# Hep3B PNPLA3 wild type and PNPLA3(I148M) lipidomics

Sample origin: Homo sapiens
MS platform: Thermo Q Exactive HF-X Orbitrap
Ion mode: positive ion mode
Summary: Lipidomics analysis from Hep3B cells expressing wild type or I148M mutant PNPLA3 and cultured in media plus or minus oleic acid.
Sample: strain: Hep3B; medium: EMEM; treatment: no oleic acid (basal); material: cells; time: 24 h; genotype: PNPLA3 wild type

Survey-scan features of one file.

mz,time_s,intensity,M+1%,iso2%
768.1791,778,1.9e6,-,-
1558.0916,779,4.1e6,117,72
908.6214,779,3.4e6,46,-
768.9405,779,2.3e6,63,-
1919.8737,779,2.0e6,248,-
1548.5997,779,1.6e6,-,-
768.1458,779,1.6e6,-,-
1931.8759,779,1.5e6,163,-
762.3666,780,5.5e6,-,-
774.8151,780,5.2e6,-,-
763.3568,780,2.7e6,-,-
820.5852,780,2.7e6,-,-
775.8324,780,2.6e6,-,-
1545.1108,780,1.1e6,-,-
817.3877,780,9.5e5,-,-
1171.8010,780,8.3e5,-,-
1581.1641,781,2.2e6,-,-
1517.1317,781,1.0e6,101,-
1543.1459,781,9.1e5,-,-
1562.1149,782,5.9e6,96,51
552.5344,782,8.5e5,-,-
1283.8177,782,8.3e5,67,-
653.5495,783,2.8e6,65,-
214.3608,783,2.0e6,-,-
540.5346,783,1.3e6,-,-
534.5239,783,1.2e6,-,-
760.9664,783,9.0e5,-,-
1576.1255,783,7.0e5,-,-
816.5481,784,1.5e6,50,-
1551.1202,784,1.2e6,-,-
1582.1681,784,1.1e6,-,-
755.4797,784,1.1e6,-,-
800.5443,784,1.1e6,-,-
858.5980,784,1.1e6,60,-
888.6463,784,9.4e5,-,-
641.5133,784,7.9e5,-,-
838.5581,784,7.3e5,-,-
759.6336,784,6.9e5,-,-
385.2729,784,6.1e5,-,-
658.5397,785,6.3e6,46,14
832.5821,785,4.9e6,47,-
684.5556,785,4.6e6,48,-
760.5034,785,2.8e6,64,-
777.5644,785,1.7e6,-,-
867.5932,785,1.3e6,-,-
1542.1423,785,7.4e5,-,-
732.5884,785,7.0e5,-,-
302.7892,785,6.8e5,-,-
828.5738,785,1.6e6,60,-
848.5563,786,8.7e5,-,-
551.6327,786,5.8e5,-,-
799.5447,787,1.5e6,-,-
864.6374,787,8.2e5,-,-
760.1843,787,6.8e5,-,-
815.5620,788,8.0e5,-,-
703.6546,788,5.9e5,-,-
706.5382,789,3.6e6,46,-
826.5597,789,8.2e5,-,-
1508.1594,789,6.9e5,-,-
707.6055,789,5.8e5,-,-
786.5323,790,2.3e6,44,-
1574.2021,790,9.0e5,-,-
782.6068,790,7.5e5,-,-
1001.9051,790,6.6e5,-,-
718.5718,790,6.3e5,-,-
1535.0939,790,5.7e5,-,-
566.5504,791,2.3e6,38,-
1553.1320,791,8.7e5,-,-
865.5800,791,7.2e5,-,-
1534.1796,791,6.3e5,-,-
836.5447,791,5.7e5,-,-
1568.1572,791,5.7e5,-,-
282.2790,791,1.8e6,-,-
786.4666,791,7.0e5,-,-
738.6500,791,5.7e5,-,-
1494.1432,791,5.6e5,-,-
1531.1511,792,4.5e6,62,23
1504.1317,792,3.3e6,103,57
753.5492,792,2.3e6,42,-
313.2736,792,2.2e6,-,-
786.6673,792,2.1e6,55,-
790.6143,792,1.8e6,-,-
550.6284,792,1.2e6,-,-
551.5033,792,1.1e6,-,-
1515.1156,792,1.0e6,-,-
828.5066,792,7.3e5,-,-
1511.0844,792,6.0e5,-,-
1479.1181,792,5.8e5,-,-
750.5275,792,5.6e5,-,-
1488.1002,793,5.1e6,90,36
786.6860,793,3.2e6,53,-
882.6065,793,1.2e6,-,-
1526.1153,793,9.3e5,-,-
795.6085,793,7.6e5,-,-
786.7581,793,6.3e5,-,-
786.9982,793,5.8e5,-,-
809.6510,794,4.1e6,43,12
1482.9055,794,2.0e6,69,42
1148.7669,794,1.2e6,-,-
788.5198,794,9.9e5,-,-
786.7345,794,8.4e5,-,-
934.6383,794,6.0e5,-,-
1518.1447,795,9.3e5,74,-
1552.1289,795,8.7e5,-,-
786.5150,796,2.8e6,-,-
824.5568,796,2.7e6,-,-
840.5746,796,2.5e6,-,-
794.6053,796,1.6e6,-,-
760.5202,796,1.3e6,-,-
786.1919,796,5.8e5,-,-
1534.1795,797,6.0e5,-,-
830.6382,798,1.9e6,55,19
779.5643,798,1.3e6,-,-
341.3049,798,1.1e6,-,-
891.5958,798,4.1e6,61,22
913.5777,798,1.6e6,63,-
841.5788,798,1.5e6,-,-
804.6217,798,1.1e6,47,-
688.5205,798,8.0e5,-,-
785.0861,798,6.9e5,-,-
944.5582,798,6.0e5,-,-
825.5597,799,1.4e6,-,-
772.6413,799,9.6e5,-,-
1279.8253,800,5.1e6,76,35
818.6056,800,2.5e6,55,-
780.1904,800,1.5e6,-,-
793.0898,800,1.4e6,-,-
829.6790,800,1.0e6,-,-
781.1812,800,7.7e5,-,-
1301.8073,800,6.9e5,78,-
704.5201,800,5.5e5,-,-
745.6570,801,1.4e6,-,-
214.3655,801,6.0e5,-,-
1349.0588,802,2.1e6,70,40
876.5695,802,7.1e5,-,-
615.5344,802,6.9e5,-,-
384.3258,802,5.8e5,-,-
798.5989,803,4.3e6,53,-
798.5409,803,2.5e6,-,-
1323.0434,803,1.2e6,96,44
703.5744,803,1.1e6,-,-
1309.8366,804,1.0e6,64,-
1106.7547,804,1.0e6,67,35
691.5278,804,1.0e6,-,-
830.6801,804,7.0e5,-,-
1119.9143,804,6.8e5,81,-
1103.9400,805,6.4e6,74,24
579.4384,805,3.7e6,42,-
806.5685,805,2.6e6,60,-
686.5738,805,1.4e6,64,-
707.4961,805,6.9e5,-,-
1129.9557,805,6.4e6,78,29
558.5092,805,5.8e6,42,8
285.2423,805,4.8e6,20,-
523.4720,805,3.0e6,38,-
767.6022,807,6.8e5,-,-
605.4542,808,5.8e6,38,-
657.5918,808,1.3e6,-,-
644.4941,808,1.1e6,-,-
848.6166,808,1.1e6,56,-
1171.9463,808,6.6e5,-,-
1080.7401,809,4.2e6,64,21
658.5098,809,1.7e6,-,-
688.5509,809,1.4e6,54,-
551.4952,809,6.6e5,-,-
846.5994,809,6.4e5,-,-
1155.9712,810,6.8e6,85,35
1205.9876,810,1.5e6,103,-
1151.0152,810,1.2e6,90,-
1097.7668,810,1.0e6,58,-
1102.7234,810,6.3e5,-,-
483.4087,810,5.7e5,-,-
655.4696,811,2.8e6,54,26
591.4865,811,1.8e6,-,-
607.4565,811,8.9e5,-,-
662.5354,811,8.9e5,-,-
549.4876,812,7.0e6,34,-
820.5839,812,5.3e6,50,-
617.5104,812,2.0e6,36,-
863.6348,812,2.0e6,-,-
780.5520,812,1.7e6,62,-
361.2733,812,1.1e6,30,-
651.4504,812,7.0e5,-,-
541.4503,812,6.6e5,-,-
614.4836,813,1.9e6,-,-
934.6377,813,1.4e6,63,-
1253.8096,813,1.3e6,85,62
556.4418,813,1.2e6,-,-
600.4678,813,1.2e6,-,-
214.3639,813,9.5e5,-,-
716.5527,813,7.9e5,-,-
658.5948,813,7.2e5,-,-
567.4985,813,6.2e5,-,-
917.6102,813,6.0e5,-,-
287.2368,813,5.9e5,-,-
643.5290,814,2.1e6,57,-
1232.0018,814,1.4e6,110,39
593.5135,814,1.3e6,46,-
584.4730,814,1.2e6,-,-
628.4995,814,1.2e6,-,-
